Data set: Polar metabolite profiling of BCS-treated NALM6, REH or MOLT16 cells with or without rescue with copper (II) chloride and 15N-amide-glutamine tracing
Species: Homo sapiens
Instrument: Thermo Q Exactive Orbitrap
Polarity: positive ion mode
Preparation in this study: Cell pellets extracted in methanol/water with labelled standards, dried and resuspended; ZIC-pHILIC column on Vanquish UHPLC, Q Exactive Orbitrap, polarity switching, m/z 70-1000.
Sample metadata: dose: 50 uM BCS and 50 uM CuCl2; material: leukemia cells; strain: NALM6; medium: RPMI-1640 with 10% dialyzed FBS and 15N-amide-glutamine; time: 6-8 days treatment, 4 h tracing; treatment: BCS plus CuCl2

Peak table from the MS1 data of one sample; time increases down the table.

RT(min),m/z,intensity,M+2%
2.28,230.174,3.3e5,-
2.28,388.252,3.1e5,-
2.28,193.144,3.0e5,-
2.28,211.169,2.1e5,-
2.28,343.294,1.5e5,-
2.28,211.096,1.4e5,-
2.28,327.200,1.4e5,-
2.28,266.172,1.3e5,-
2.28,236.047,1.2e5,-
2.28,247.087,1.2e5,-
2.28,169.086,1.1e5,-
2.28,156.138,1.0e5,-
2.28,153.091,9.1e4,-
2.28,195.138,9.0e4,-
2.28,755.533,9.0e4,-
2.31,157.135,4.9e5,-
2.31,193.159,1.8e5,-
2.33,427.094,1.6e5,-
2.36,283.174,7.3e5,-
2.36,198.185,3.4e5,-
2.36,400.241,2.5e5,-
2.36,270.102,2.0e5,-
2.36,167.107,1.4e5,-
2.36,525.375,1.3e5,-
2.36,300.288,1.1e5,-
2.36,276.195,1.1e5,-
2.36,788.537,1.0e5,-
2.36,475.012,9.6e4,-
2.38,280.135,6.4e5,-
2.38,453.342,6.1e5,-
2.38,214.180,2.8e5,-
2.38,325.101,2.2e5,-
2.38,357.110,2.2e5,-
2.38,180.102,1.8e5,-
2.38,839.625,1.2e5,-
2.38,84.396,1.2e5,-
2.38,200.184,1.1e5,-
2.38,85.394,1.1e5,-
2.38,836.536,1.0e5,-
2.38,716.518,1.0e5,-
2.38,90.177,9.1e4,-
2.41,300.200,9.3e5,-
2.41,222.031,4.9e5,-
2.41,445.051,4.5e5,-
2.41,172.133,3.9e5,-
2.41,196.097,3.8e5,-
2.41,302.195,2.2e5,-
2.41,87.511,2.0e5,-
2.41,174.149,1.8e5,-
2.41,224.029,1.6e5,-
2.41,664.456,1.2e5,-
2.41,183.102,1.2e5,-
2.41,200.165,1.1e5,-
2.41,310.109,1.1e5,-
2.41,81.618,1.0e5,-
2.43,73.076,4.6e5,-
2.43,198.149,4.6e5,-
2.43,336.063,3.3e5,-
2.43,221.170,3.0e5,-
2.43,145.097,2.4e5,-
2.43,706.587,1.9e5,-
2.43,151.087,1.8e5,-
2.43,815.692,1.5e5,-
2.43,760.649,1.2e5,-
2.43,128.107,1.2e5,-
2.43,219.057,1.1e5,-
2.46,114.091,7.9e5,-
2.46,133.076,6.3e5,-
2.46,177.066,3.5e5,-
2.46,212.149,3.4e5,-
2.46,774.629,2.7e5,-
2.46,133.086,2.5e5,-
2.46,232.119,1.9e5,-
2.46,211.119,1.6e5,-
2.46,164.067,1.4e5,-
2.46,446.992,1.4e5,-
2.46,221.103,9.9e4,-
2.48,76.039,6.3e5,-
2.48,177.114,4.7e5,-
2.48,140.118,4.6e5,-
2.48,155.129,4.2e5,-
2.48,204.124,3.2e5,-
2.48,169.145,2.4e5,-
2.48,182.093,2.2e5,-
2.48,171.124,2.2e5,-
2.48,206.140,2.2e5,-
2.48,196.156,2.0e5,-
2.48,216.124,1.9e5,-
2.48,154.134,1.7e5,-
2.48,86.073,1.6e5,-
2.48,210.135,1.5e5,-
2.48,787.659,1.5e5,-
2.48,799.598,9.6e4,-
2.51,121.076,8.0e5,-
2.51,136.063,2.3e5,-
2.51,818.634,2.3e5,-
2.51,190.098,2.0e5,-
2.51,173.201,1.8e5,-
2.53,208.016,1.4e5,-
2.55,184.133,2.0e5,-
2.58,100.063,6.5e5,-
2.58,99.079,4.5e5,-
2.58,96.056,1.0e5,-
2.60,168.066,9.4e4,-
2.63,431.035,3.8e5,-
2.63,138.092,2.3e5,-
2.63,721.503,2.0e5,-
2.63,844.645,2.0e5,-
2.63,285.227,2.0e5,-
2.63,819.639,1.5e5,-
2.63,120.068,1.4e5,-
2.63,295.210,1.2e5,-
2.63,305.249,1.2e5,-
2.63,355.112,1.1e5,-
2.63,194.081,1.0e5,-
2.65,294.053,6.5e5,-
2.65,543.066,1.4e5,-
2.65,214.090,9.0e4,-
2.65,208.170,8.0e4,-
2.65,100.039,7.9e4,-
2.68,168.123,3.7e5,-
2.68,124.082,3.7e5,-
2.68,72.044,9.9e4,-
2.70,366.073,7.1e5,-
2.70,89.060,1.3e5,-
2.70,156.138,1.2e5,-
2.70,120.044,8.4e4,-
2.70,217.107,8.3e4,-
2.70,196.108,8.3e4,-
2.70,199.144,8.2e4,-
2.75,124.082,3.7e5,-
2.78,188.055,1.6e5,-
2.78,180.077,8.6e4,-
2.80,298.095,5.9e5,-
2.80,300.089,3.9e5,-
2.80,170.045,3.5e5,-
2.80,232.119,1.3e5,-
2.80,283.091,1.1e5,-
2.80,178.159,1.1e5,-
2.80,222.098,9.9e4,-
2.80,290.239,9.0e4,-
2.80,229.119,8.5e4,-
2.80,242.174,7.9e4,-
2.83,138.086,1.1e5,-
2.83,135.055,1.1e5,-
2.83,214.108,8.2e4,-
2.83,180.175,7.9e4,-
2.85,227.066,2.9e5,-
2.85,624.028,2.5e5,49
2.85,351.080,1.4e5,-
2.85,230.175,1.0e5,-
2.88,102.055,6.6e5,-
2.88,146.980,5.8e5,-
2.88,192.069,1.5e5,-
2.88,208.155,1.3e5,-
2.88,169.097,1.2e5,-
2.88,858.593,1.1e5,-
2.88,182.190,9.4e4,-
2.90,99.068,1.1e5,-
2.93,183.077,4.0e5,-
2.93,332.330,2.7e5,-
2.93,818.634,2.0e5,-
2.93,721.503,1.8e5,-
2.93,811.663,1.3e5,-
2.93,905.590,1.3e5,-
2.93,757.549,1.2e5,-
2.93,212.114,1.1e5,-
2.93,336.325,1.1e5,-
2.93,87.623,1.1e5,-
2.93,180.113,1.1e5,-
2.93,310.110,1.1e5,-
2.93,312.113,9.7e4,-
2.93,193.159,9.3e4,-
2.93,299.086,8.4e4,-
2.95,118.086,7.8e5,-
2.95,304.298,7.8e5,-
2.95,417.019,7.6e5,-
2.95,212.055,7.5e5,-
2.95,341.042,3.7e5,-
2.95,256.092,2.7e5,-
2.95,253.104,2.7e5,-
2.95,87.399,2.5e5,-
2.95,134.081,2.4e5,-
2.95,84.620,2.3e5,-
2.95,201.087,2.1e5,-
2.95,153.066,1.4e5,-
2.95,237.196,8.4e4,-
2.98,142.123,4.1e5,-
2.98,129.102,3.8e5,-
2.98,124.112,2.1e5,-
2.98,197.092,2.0e5,-
2.98,475.073,1.7e5,-
2.98,396.084,1.5e5,-
2.98,153.091,1.5e5,-
2.98,337.102,1.5e5,-
2.98,116.071,1.5e5,-
2.98,384.771,1.1e5,-
2.98,137.090,8.4e4,-
2.98,142.134,7.7e4,-
3.08,170.118,9.2e5,-
3.08,246.169,2.2e5,-
3.08,271.091,2.1e5,-
3.08,103.050,1.2e5,-
3.10,188.128,4.5e5,-
3.10,124.082,3.0e5,-
3.10,132.066,2.7e5,-
3.10,100.076,1.6e5,-
3.10,114.055,1.5e5,-
3.10,160.108,1.0e5,-
3.10,98.060,9.5e4,-
3.13,141.085,1.7e5,-
3.13,102.091,1.4e5,-
3.13,180.077,9.5e4,-
3.13,151.061,8.7e4,-
3.15,128.082,8.7e5,-
3.15,117.066,5.1e5,-
3.15,170.093,4.9e5,-
3.15,114.066,4.1e5,-
3.15,144.077,4.0e5,-
3.15,131.082,3.7e5,-
3.15,197.103,3.6e5,-
3.15,141.066,3.5e5,-
3.15,183.088,3.3e5,-
3.15,142.061,3.1e5,-
3.15,194.104,2.9e5,-
3.15,195.088,2.6e5,-
3.15,168.077,2.6e5,-
3.15,84.056,2.4e5,-
3.15,130.061,2.3e5,-
3.15,184.108,2.2e5,-
3.15,209.103,2.1e5,-
3.15,146.092,1.8e5,-
3.15,171.088,1.8e5,-
3.15,186.087,1.8e5,-
3.15,172.108,1.7e5,-
3.15,133.061,1.6e5,-
3.15,224.114,1.6e5,-
3.15,169.072,1.5e5,-
3.15,177.077,1.5e5,-
3.15,100.051,1.5e5,-
3.15,181.072,1.5e5,-
3.15,182.104,1.5e5,-
3.15,108.056,1.4e5,-
3.15,199.119,1.4e5,-
3.15,154.061,1.4e5,-
3.15,141.102,1.4e5,-
3.15,205.108,1.4e5,-
3.15,210.099,1.4e5,-
3.15,132.077,1.3e5,-
3.15,174.076,1.2e5,-
3.15,259.129,1.1e5,-
3.15,247.129,1.1e5,-
3.15,199.083,1.1e5,-
3.15,200.103,1.0e5,-
3.15,252.108,1.0e5,-
3.15,202.180,9.9e4,-
3.15,198.088,9.8e4,-
3.15,174.087,9.7e4,-
3.15,157.072,9.6e4,-
3.15,250.129,9.3e4,-
3.15,136.051,8.1e4,-
3.15,173.103,8.0e4,-
3.15,218.140,7.7e4,-
3.15,212.103,7.4e4,-
3.18,135.067,2.4e5,-
3.18,156.113,2.3e5,-
3.18,159.076,2.1e5,-
3.18,127.050,1.6e5,-
3.18,191.129,1.4e5,-
3.18,236.114,1.3e5,-
3.18,238.129,1.1e5,-
3.18,139.106,1.0e5,-
3.18,170.129,8.6e4,-
3.18,221.103,8.3e4,-
3.18,187.098,7.8e4,-
3.20,313.102,5.7e5,-
3.20,130.086,4.3e5,-
3.20,156.066,2.8e5,-
3.20,461.357,2.0e5,-
3.20,444.378,1.6e5,-
3.23,126.055,2.0e5,-
3.23,148.097,1.7e5,-
3.23,205.119,9.1e4,-
3.23,158.118,8.1e4,-
3.25,745.554,8.5e4,-
3.27,113.107,2.7e5,-
3.27,84.509,2.4e5,-
3.27,147.077,1.8e5,-
3.27,157.108,1.3e5,-
3.27,753.554,1.2e5,-
3.27,124.093,1.1e5,-
3.27,200.093,9.1e4,-
3.27,126.094,8.6e4,-
3.27,798.629,8.4e4,-
3.30,166.098,6.1e5,-
3.30,89.071,5.6e5,-
3.30,167.129,5.5e5,-
3.30,180.124,2.9e5,-
3.30,498.879,1.6e5,-
3.30,120.056,1.4e5,-
3.30,316.064,1.3e5,-
3.30,139.062,1.2e5,-
3.30,158.129,1.0e5,-
3.30,214.180,1.0e5,-
3.30,235.130,9.9e4,-
3.30,97.040,9.3e4,-
3.30,303.069,9.3e4,-
3.30,373.122,9.1e4,-
3.30,248.113,8.9e4,-
3.30,84.064,8.4e4,-
3.30,203.104,7.6e4,-
3.32,130.098,8.4e5,-
3.32,109.076,4.2e5,-
3.32,172.072,3.8e5,-
3.32,194.140,3.8e5,-
3.32,127.098,2.2e5,-
3.32,164.101,1.5e5,-
3.32,70.065,1.4e5,-
3.32,82.065,1.2e5,-
3.32,162.103,1.0e5,-
3.35,178.109,8.9e5,-
3.35,86.084,8.8e5,-
3.35,74.060,6.9e5,-
3.35,85.040,6.1e5,-
3.35,139.074,5.5e5,-
3.35,101.035,5.4e5,-
3.35,115.050,3.9e5,-
3.35,100.087,3.7e5,-
3.35,164.093,3.5e5,-
3.35,114.103,3.3e5,-
3.35,85.079,3.2e5,-
3.35,127.106,3.2e5,-
3.35,86.073,2.8e5,-
3.35,90.055,2.3e5,-
3.35,84.044,2.2e5,-
3.35,98.047,2.0e5,-
3.35,229.119,1.7e5,-
3.35,231.135,1.7e5,-
3.35,107.060,1.6e5,-
3.35,233.114,1.4e5,-
3.35,243.134,1.3e5,-
3.35,96.056,1.3e5,-
3.35,233.150,1.2e5,-
3.35,141.114,1.1e5,-
3.35,164.118,8.1e4,-
3.35,72.081,8.0e4,-
3.37,120.068,1.0e5,-
3.37,120.044,8.0e4,-
3.40,288.070,3.3e5,-
3.40,152.071,3.3e5,-
3.40,474.008,3.1e5,-
3.40,142.050,2.5e5,-
3.40,222.098,1.8e5,-
3.40,207.074,1.4e5,-
3.40,218.066,1.3e5,-
3.40,284.293,8.5e4,-
3.40,228.232,7.8e4,-
3.42,420.317,1.0e5,-
3.42,329.004,1.0e5,-
3.42,123.100,9.5e4,-
3.42,198.149,8.0e4,-
3.45,306.080,2.8e5,-
3.45,100.039,2.3e5,-
3.45,243.112,1.6e5,-
3.45,206.066,1.2e5,-
3.45,227.066,8.7e4,-
3.47,878.872,9.2e5,-
3.47,232.154,8.1e5,-
3.47,118.123,4.0e5,-
3.47,910.847,2.6e5,-
3.47,905.890,2.4e5,-
3.47,121.040,2.0e5,-
3.47,277.217,1.5e5,-
3.47,163.112,1.1e5,-
3.47,904.587,9.5e4,-
3.47,134.060,9.1e4,-
3.50,72.068,1.4e5,-
3.52,99.075,6.1e5,-
3.52,125.084,5.4e5,-
3.52,82.053,2.4e5,-
3.52,97.063,2.0e5,-
3.52,111.067,1.5e5,-
3.52,96.068,9.0e4,-
3.52,736.572,7.9e4,-
3.55,131.034,8.3e5,-
3.55,144.066,1.8e5,-
3.55,235.007,1.8e5,-
3.57,127.087,7.8e5,-
3.57,316.040,6.6e5,-
3.57,269.045,3.1e5,-
3.57,880.869,3.1e5,-
3.57,879.875,2.9e5,-
3.57,468.902,2.3e5,-
3.57,150.055,1.9e5,-
3.57,214.071,1.6e5,-
3.57,232.118,1.5e5,-
3.57,894.846,1.4e5,-
3.57,459.993,1.3e5,-
3.57,211.119,1.3e5,-
3.57,149.095,1.3e5,-
